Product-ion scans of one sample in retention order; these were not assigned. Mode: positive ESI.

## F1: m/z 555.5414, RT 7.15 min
537.5283 / 100
555.5473 / 40
265.2663 / 31
266.2754 / 18
519.5159 / 14
517.5164 / 11
264.2689 / 9
537.5652 / 9
546.8173 / 6
267.2801 / 4

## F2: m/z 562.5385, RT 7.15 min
562.5348 / 100
517.4635 / 70
195.1210 / 22
545.4765 / 12
527.4482 / 7
545.4419 / 5
295.2674 / 4
377.3221 / 2

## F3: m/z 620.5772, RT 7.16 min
603.4109 / 100
620.5807 / 56
277.2148 / 27
133.0860 / 19
491.2870 / 18
309.2794 / 17
239.1481 / 13
233.1862 / 11
177.1093 / 9
321.2461 / 9
559.3798 / 6
89.0593 / 5
491.3746 / 5
165.0899 / 5

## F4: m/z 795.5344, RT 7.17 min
654.5521 / 100
653.5490 / 11
184.0727 / 7

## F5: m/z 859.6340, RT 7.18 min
490.2717 / 100
799.5355 / 59
801.6250 / 56
800.5374 / 44
758.5604 / 33
635.5480 / 28
676.5282 / 24
760.5789 / 16
758.5856 / 12
635.5134 / 9
758.5356 / 5
184.0753 / 5
676.5556 / 5
162.0306 / 4

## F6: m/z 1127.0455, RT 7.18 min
574.5290 / 100
575.5262 / 81
575.4996 / 54
430.3772 / 20
744.6099 / 18
184.0686 / 4

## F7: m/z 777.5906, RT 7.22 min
386.2773 / 100
385.2737 / 86
392.2920 / 53
636.5428 / 46
393.2956 / 42
759.5495 / 7
509.2850 / 7
508.2821 / 5
635.5390 / 5
294.3159 / 4
307.2992 / 4
295.3188 / 3
308.3030 / 3

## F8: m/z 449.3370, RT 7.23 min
59.0601 / 100
449.3387 / 65
350.3435 / 57
59.0676 / 24

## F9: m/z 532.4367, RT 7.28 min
515.4127 / 100
515.3581 / 43
329.2151 / 36
143.0159 / 30
532.4420 / 25
403.2282 / 16
277.2191 / 9
133.0838 / 6
233.1882 / 5
321.2453 / 4
55.0219 / 4
161.0280 / 4
121.0643 / 4
147.0814 / 4

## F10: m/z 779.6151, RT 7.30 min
388.2937 / 100
387.2899 / 73
638.5590 / 47
392.2937 / 44
393.2963 / 35
511.2988 / 6
761.5701 / 6
510.3011 / 5
294.3154 / 4
307.2993 / 4
637.5526 / 4
308.3055 / 3
295.3195 / 3

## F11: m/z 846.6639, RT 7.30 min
788.6132 / 100
846.6581 / 34
184.0720 / 18
763.6041 / 7
759.5834 / 2
705.5717 / 2

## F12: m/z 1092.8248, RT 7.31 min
429.3726 / 100
1092.8352 / 71
790.5743 / 21
790.0547 / 8
790.5366 / 5
790.0870 / 4
789.5487 / 4
647.4464 / 3
606.3343 / 3
773.4486 / 3

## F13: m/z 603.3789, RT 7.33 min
335.1815 / 100
279.1278 / 34
568.3437 / 29
88.1161 / 19
126.0236 / 9

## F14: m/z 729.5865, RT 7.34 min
338.2757 / 100
337.2722 / 96
393.2946 / 50
392.2907 / 47
588.5416 / 44
461.2816 / 7
711.5412 / 7
307.2961 / 5
460.2800 / 5
587.5364 / 5
294.3156 / 4
295.3167 / 4
308.3019 / 4

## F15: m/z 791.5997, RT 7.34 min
184.0718 / 100
386.2744 / 69
385.2717 / 58
406.3054 / 34
650.5559 / 33
185.0754 / 31
407.3100 / 29
186.0763 / 19
509.2893 / 6
773.5603 / 5

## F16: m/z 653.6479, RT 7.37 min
653.6531 / 100
548.5351 / 53
88.1127 / 35
566.5515 / 19
264.2704 / 17
530.5361 / 13
636.4325 / 4
580.3442 / 2

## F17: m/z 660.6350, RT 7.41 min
660.6376 / 100
314.2760 / 79
643.5254 / 61
313.2730 / 55
315.2784 / 41
625.5128 / 40
308.2917 / 17
337.2745 / 16
363.2866 / 15
387.2842 / 15
353.3496 / 14
386.2760 / 13
312.2380 / 8
311.2389 / 6

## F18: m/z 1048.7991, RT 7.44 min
429.3710 / 100
1048.7932 / 81
658.5402 / 8
313.2725 / 3
641.5092 / 3
603.3980 / 3

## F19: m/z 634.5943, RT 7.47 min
313.2726 / 100
634.5936 / 53
617.5110 / 38
361.2737 / 16
287.2376 / 15
599.5116 / 10
269.2232 / 9
599.4941 / 8
203.1777 / 7
239.1482 / 6
323.2985 / 3
257.2487 / 3
617.3836 / 2
277.2196 / 2

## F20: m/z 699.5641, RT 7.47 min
601.5228 / 100
579.5347 / 77
699.5693 / 72
59.0618 / 12
429.2442 / 4
579.5729 / 3

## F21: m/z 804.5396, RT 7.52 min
748.5308 / 100
385.2738 / 65
621.4861 / 32
364.2610 / 28
745.4735 / 26
413.2659 / 24
414.2725 / 22
607.5067 / 20
184.0708 / 6
730.5253 / 5
392.2903 / 5
413.2980 / 5
663.5676 / 4
599.5073 / 3

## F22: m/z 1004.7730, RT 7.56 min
429.3716 / 100
1004.7670 / 49
987.7551 / 2
165.0874 / 2

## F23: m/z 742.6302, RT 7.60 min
742.6235 / 100
100.1133 / 23
601.5155 / 21
337.2751 / 21
699.4821 / 14
601.5536 / 13
406.3117 / 10
579.5319 / 10
184.0721 / 6
682.4788 / 4
370.2133 / 4
486.2532 / 4
486.2781 / 4
369.2071 / 3

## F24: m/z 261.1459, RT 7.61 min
98.9776 / 100
159.0340 / 17

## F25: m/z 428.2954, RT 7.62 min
428.3017 / 100
100.1116 / 12
102.1296 / 8
271.1552 / 3

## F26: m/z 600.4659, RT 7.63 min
600.4716 / 100
415.2664 / 18
177.1095 / 6
565.4910 / 4

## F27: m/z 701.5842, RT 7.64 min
701.5932 / 100
347.1877 / 17
641.5159 / 11
348.1769 / 6
581.5456 / 6
165.0940 / 5
348.1941 / 5
441.3284 / 3
581.5600 / 3
59.0622 / 2
165.1052 / 2
337.2722 / 2

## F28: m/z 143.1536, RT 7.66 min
143.1537 / 100
101.1093 / 15
59.0619 / 12
84.0827 / 7

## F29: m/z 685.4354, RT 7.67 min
685.4363 / 100
468.1080 / 4

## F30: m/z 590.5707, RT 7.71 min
195.1213 / 100
461.3586 / 73
323.2919 / 37
573.4865 / 20
89.0600 / 20
133.0846 / 19
310.2965 / 18
310.3156 / 13
443.3571 / 12
121.0673 / 10
200.2360 / 8
323.3073 / 8
165.0916 / 7
573.3531 / 7

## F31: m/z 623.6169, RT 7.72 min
606.4232 / 100
623.6259 / 68
518.5115 / 62
59.0605 / 23
133.0843 / 8

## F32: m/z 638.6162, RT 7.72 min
603.5223 / 100
638.6135 / 22
621.3010 / 13
602.5176 / 11
340.2957 / 10
338.2708 / 9
339.2874 / 9
621.5455 / 9
341.2931 / 7
365.2913 / 6
315.2770 / 6
314.2783 / 5
621.5173 / 5
621.3280 / 5

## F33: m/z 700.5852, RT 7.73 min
700.5847 / 100
602.5193 / 85
580.5453 / 57
580.5231 / 56
347.1833 / 30
433.1604 / 19
427.2951 / 14
364.2791 / 13
165.0890 / 9

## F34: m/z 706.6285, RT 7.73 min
565.5376 / 100
706.6245 / 92
565.5680 / 55
184.0778 / 52
313.2618 / 41
688.5497 / 40
88.1161 / 18
100.1156 / 15
88.0767 / 14
314.2793 / 14

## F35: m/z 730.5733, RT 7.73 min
730.5696 / 100
339.2876 / 45
392.2881 / 26
589.5565 / 14
462.3015 / 5
294.3176 / 3
265.2448 / 2
341.2997 / 2
135.1191 / 1
466.3332 / 1
462.2843 / 1
149.1321 / 1

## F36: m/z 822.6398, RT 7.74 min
681.5688 / 100
184.0740 / 80
763.5676 / 60
763.6082 / 50
809.6516 / 31

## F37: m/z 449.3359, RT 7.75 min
449.3370 / 100
59.0606 / 19
239.1292 / 3
209.0356 / 1

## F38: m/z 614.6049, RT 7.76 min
100.1116 / 100
340.2873 / 38
532.3278 / 18
563.3426 / 15
341.2974 / 9
579.3717 / 7
527.4139 / 7
579.5331 / 4

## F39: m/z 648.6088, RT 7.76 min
648.6110 / 100
327.2902 / 77
631.5203 / 38
269.2243 / 25
287.2389 / 25
631.5634 / 23
361.2726 / 18
277.2141 / 16
631.4483 / 12
613.4966 / 11
613.5561 / 11
239.1423 / 9
239.1620 / 7
630.6222 / 6

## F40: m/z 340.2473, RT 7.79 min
340.2472 / 100
211.1078 / 43
211.0865 / 24
171.0727 / 15
279.9409 / 6
129.0286 / 4

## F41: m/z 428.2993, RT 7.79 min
428.3046 / 100
271.1602 / 42
299.1522 / 33
271.1451 / 23
100.1099 / 22
102.1259 / 12
88.1113 / 2

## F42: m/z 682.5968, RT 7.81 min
665.4614 / 100
682.5889 / 75
609.3947 / 66
553.3320 / 39
497.2874 / 16
664.4414 / 15
440.2130 / 12
88.1137 / 6
608.3981 / 4
100.1141 / 3

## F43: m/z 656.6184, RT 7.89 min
656.6160 / 100
591.3727 / 76
309.0459 / 74
337.0706 / 41
638.6175 / 38
309.0625 / 36
591.3548 / 27
549.3002 / 26
281.0114 / 25
88.0767 / 21
303.1545 / 13
224.9491 / 11
621.4376 / 9
88.1105 / 7

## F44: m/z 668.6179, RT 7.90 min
385.2721 / 100
668.6138 / 65
266.2787 / 9
100.1121 / 9
295.1937 / 3
651.5441 / 2
91.0587 / 2

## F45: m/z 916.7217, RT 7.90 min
429.3687 / 100
916.7259 / 40
908.0256 / 15
829.6367 / 14
821.4732 / 14
165.0922 / 6
573.4998 / 4

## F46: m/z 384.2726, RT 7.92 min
384.2731 / 100
255.1288 / 29
255.1130 / 15
139.0743 / 9
367.2848 / 7
165.0841 / 5

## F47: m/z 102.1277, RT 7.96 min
102.1292 / 100
60.0833 / 22
60.0464 / 13
58.0679 / 2
74.0963 / 1
59.8977 / 1

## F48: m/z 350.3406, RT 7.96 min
350.3395 / 100
88.1115 / 13
112.0771 / 12
100.1142 / 5

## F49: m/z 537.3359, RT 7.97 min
537.3286 / 100
281.0471 / 4

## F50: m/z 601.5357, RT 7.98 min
584.4427 / 100
566.5282 / 49
415.2661 / 42
416.2548 / 32
133.0851 / 30
89.0605 / 29
415.2466 / 21

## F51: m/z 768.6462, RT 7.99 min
627.5292 / 100
768.6476 / 55
751.5185 / 14
653.5468 / 12
709.5037 / 11
579.5311 / 10
100.1123 / 10
341.3028 / 10
368.1904 / 5
751.6097 / 4
184.0728 / 3
203.1787 / 3

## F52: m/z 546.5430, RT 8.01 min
546.5401 / 100
151.0954 / 16
529.3619 / 12
529.3403 / 10
417.3338 / 8
347.3163 / 6
529.4642 / 5
333.2950 / 4
233.1908 / 3
99.0475 / 3
151.0882 / 2
151.1065 / 2
88.1083 / 2
87.0470 / 1

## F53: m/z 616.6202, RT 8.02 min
616.6116 / 100
88.1107 / 19
100.1138 / 12

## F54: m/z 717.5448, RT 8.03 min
717.5450 / 100
576.4921 / 15
184.0744 / 8
59.0652 / 7
715.2185 / 5

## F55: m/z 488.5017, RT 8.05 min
471.3321 / 100
359.2055 / 48
277.2175 / 18
133.0853 / 11
233.1900 / 11
488.5030 / 10
165.0886 / 10
321.2472 / 9
209.1156 / 9
121.0636 / 7
89.0605 / 6
271.1609 / 6
177.1112 / 4
147.0810 / 3

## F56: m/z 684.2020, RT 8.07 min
684.2003 / 100
429.0872 / 27
341.0188 / 18
355.0675 / 9
281.0482 / 4
266.9950 / 4
207.0312 / 4
221.0846 / 4
400.9872 / 2
147.0624 / 2
326.9691 / 1
489.0533 / 1
295.0975 / 1
667.1902 / 1

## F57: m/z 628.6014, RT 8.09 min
628.5937 / 100
262.2527 / 21
264.2749 / 7
264.2624 / 7
280.2628 / 4
610.5951 / 4
250.2587 / 4
411.3381 / 3
342.3223 / 3
593.5479 / 2

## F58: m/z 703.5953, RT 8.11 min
184.0708 / 100
313.1621 / 43
59.0611 / 19

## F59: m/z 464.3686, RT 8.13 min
464.3688 / 100
447.1095 / 10
74.0979 / 6
74.0928 / 2

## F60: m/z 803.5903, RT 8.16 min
413.2663 / 100
184.0739 / 11
743.4409 / 5
743.4761 / 5
185.0781 / 3
750.4553 / 3

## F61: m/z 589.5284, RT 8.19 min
589.5271 / 100
59.0635 / 15

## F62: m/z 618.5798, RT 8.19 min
618.5782 / 100
88.0776 / 85
455.3425 / 24
88.1126 / 22

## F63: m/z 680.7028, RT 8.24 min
663.4503 / 100
551.3299 / 27
607.3894 / 23
495.2628 / 20
439.1998 / 4

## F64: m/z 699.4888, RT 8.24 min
699.4885 / 100
601.5209 / 32
579.5375 / 28
697.2631 / 2
253.2476 / 1

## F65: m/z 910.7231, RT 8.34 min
910.7241 / 100
492.3744 / 4
100.1124 / 4
850.6440 / 2
793.6124 / 2
837.6681 / 2
828.5648 / 2
778.6190 / 1
893.5629 / 1
866.5777 / 1
850.4865 / 1
102.1304 / 1
321.2485 / 1
852.7032 / 1

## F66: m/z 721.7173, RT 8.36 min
604.6002 / 100
721.7119 / 61
580.5374 / 60
661.5071 / 51
622.6184 / 36
451.2166 / 24
321.2093 / 22
632.3888 / 17
349.2355 / 16
184.0759 / 14
264.2634 / 14
282.2770 / 10
580.5831 / 9
622.6006 / 7

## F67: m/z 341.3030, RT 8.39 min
341.3004 / 100
152.0585 / 21
228.0851 / 15
215.0168 / 9
165.0672 / 9
247.0448 / 8
227.0903 / 8
211.1004 / 7
228.0991 / 6
229.0523 / 6
73.0307 / 4
88.1165 / 4
182.0771 / 3
100.1126 / 3

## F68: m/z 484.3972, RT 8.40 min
484.3928 / 100
102.1269 / 19
88.1142 / 15
102.1194 / 5

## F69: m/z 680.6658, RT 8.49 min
663.4568 / 100
407.3147 / 46
575.4957 / 43
383.3148 / 40
495.2692 / 27
607.3926 / 26
551.3240 / 25
680.6601 / 19
439.2054 / 9
603.5379 / 6
607.3551 / 5
409.3276 / 4
381.2927 / 3
379.2903 / 3

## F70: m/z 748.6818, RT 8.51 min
385.2721 / 100
748.6867 / 81
631.6227 / 75
364.2586 / 57
649.6334 / 43
184.0732 / 31
607.5132 / 31
630.6130 / 17
100.1122 / 14
263.2569 / 12
613.6104 / 11
607.5521 / 9
730.4929 / 8
348.1836 / 6

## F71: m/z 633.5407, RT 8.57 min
633.5392 / 100
601.3422 / 1

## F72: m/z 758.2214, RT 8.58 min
758.2170 / 100
281.0513 / 15
503.1069 / 11
429.0893 / 7
341.0171 / 7
355.0720 / 4
415.0370 / 4
221.0839 / 3
147.0656 / 2
184.0723 / 2
326.9668 / 1
207.0302 / 1
295.1023 / 1
400.9897 / 1

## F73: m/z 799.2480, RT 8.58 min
799.2461 / 100
59.0618 / 9
391.2789 / 8
627.5100 / 4
184.0759 / 3
279.1679 / 3
651.5177 / 3
163.1460 / 2
167.0350 / 2
149.0227 / 2

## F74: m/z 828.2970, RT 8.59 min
828.3065 / 100
184.0692 / 73
811.5869 / 44
219.1741 / 23
88.1131 / 22
183.0690 / 21
651.5231 / 20
770.5491 / 11
769.4760 / 11
769.4995 / 11
623.5229 / 10

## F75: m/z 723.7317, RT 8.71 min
723.7275 / 100
608.5634 / 49
88.1134 / 27
618.6124 / 24
636.6221 / 19
706.4822 / 18
663.4543 / 17
551.3214 / 11
706.5118 / 6
688.6254 / 5
618.6315 / 5
706.5391 / 4
636.5335 / 4
663.4172 / 4

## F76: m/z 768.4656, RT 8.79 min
627.5322 / 100
579.5358 / 31
495.4021 / 30
599.5123 / 25
467.3744 / 23
467.3938 / 16
184.0720 / 10
647.5078 / 10
467.3576 / 10
653.5179 / 6
600.4955 / 6
341.3032 / 5
653.5577 / 3
648.4691 / 3

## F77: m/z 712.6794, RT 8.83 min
712.6776 / 100
694.6791 / 38
676.6624 / 8
292.2961 / 5
282.2793 / 4
384.3756 / 4
439.3454 / 3
658.6450 / 2
310.3123 / 1

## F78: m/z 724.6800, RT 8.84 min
724.6761 / 100
707.5177 / 32
100.1101 / 17
664.4573 / 17
707.4885 / 14
664.4402 / 9
580.3620 / 4
171.1142 / 2
175.1269 / 1

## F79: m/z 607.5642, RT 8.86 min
607.5676 / 100
495.2561 / 6

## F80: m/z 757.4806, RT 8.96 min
757.4747 / 100
184.0708 / 8
599.4905 / 8
625.5273 / 6
601.5232 / 5
640.3146 / 2
337.2691 / 2
553.1630 / 2
59.0632 / 1

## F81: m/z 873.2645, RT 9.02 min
873.2528 / 100
184.0698 / 24
59.0621 / 6
786.5950 / 5

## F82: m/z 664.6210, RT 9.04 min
647.4362 / 100
646.6476 / 80
277.2160 / 30
264.2693 / 20
233.1890 / 17
535.3074 / 17
133.0847 / 16
177.1128 / 11
321.2436 / 9
495.2687 / 6
89.0602 / 5
608.3953 / 5
552.3287 / 5
603.4094 / 4

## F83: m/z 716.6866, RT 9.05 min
716.6882 / 100
601.5227 / 15
699.5891 / 14
575.5243 / 10
511.3970 / 8
59.0642 / 6
356.9754 / 6
575.5001 / 4
88.1141 / 4
397.0043 / 3
699.4897 / 3
599.5191 / 2
184.0704 / 2
699.6222 / 1

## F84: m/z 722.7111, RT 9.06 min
722.7144 / 100
607.5598 / 44
704.6949 / 19
59.0619 / 7
581.5377 / 7
603.5359 / 6
646.6462 / 5
705.4731 / 5
479.4183 / 4
451.3685 / 4
133.0851 / 4
579.5280 / 4
423.3484 / 4
705.5005 / 3

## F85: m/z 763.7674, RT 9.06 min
646.6496 / 100
184.0723 / 46
664.6562 / 36
763.7665 / 30
264.2680 / 22
628.6409 / 9
185.0770 / 8
681.6280 / 3
186.0763 / 2
252.2658 / 2

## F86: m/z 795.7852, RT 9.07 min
696.6807 / 100
678.6724 / 31
654.5444 / 28
795.7867 / 26
132.1398 / 9
184.0747 / 7
405.2583 / 6
736.4968 / 4
777.5461 / 3
88.1095 / 3
467.2722 / 3
777.6307 / 2

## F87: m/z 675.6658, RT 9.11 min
640.6273 / 100
360.3516 / 22
675.6647 / 13
658.6380 / 3

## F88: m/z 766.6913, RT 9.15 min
766.6890 / 100
681.6210 / 75
651.5358 / 67
749.5101 / 22
581.5341 / 15
625.5153 / 14
421.2682 / 10
749.4656 / 9
577.5225 / 9
100.1132 / 9
579.5445 / 5
723.5083 / 5
184.0710 / 5
341.3092 / 4

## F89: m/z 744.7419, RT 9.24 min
603.5331 / 100
744.7346 / 33
184.0737 / 23
88.1120 / 15
727.5726 / 14
640.6400 / 12
601.4974 / 9
352.2130 / 9
629.5392 / 8
197.0833 / 6
645.5880 / 6
88.0815 / 4
161.1311 / 2

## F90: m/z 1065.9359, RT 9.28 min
391.2880 / 100
1065.9233 / 96
640.6169 / 48
149.0171 / 14
675.6694 / 11
532.3741 / 9
365.2610 / 7
219.1807 / 4
71.0894 / 3

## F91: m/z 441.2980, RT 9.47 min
441.2961 / 100
197.0746 / 33
423.2840 / 14
181.0807 / 12
95.0865 / 4

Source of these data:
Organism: Rattus norvegicus
This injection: treatment: rest (no exercise); strain: high capacity runner (HCR); material: isolated skeletal muscle mitochondria (gastrocnemius); method: positive mode
Dataset: Metabolomics Workbench ST000671 - GNPS - LCR/HCR rat mitochondrial study
MassIVE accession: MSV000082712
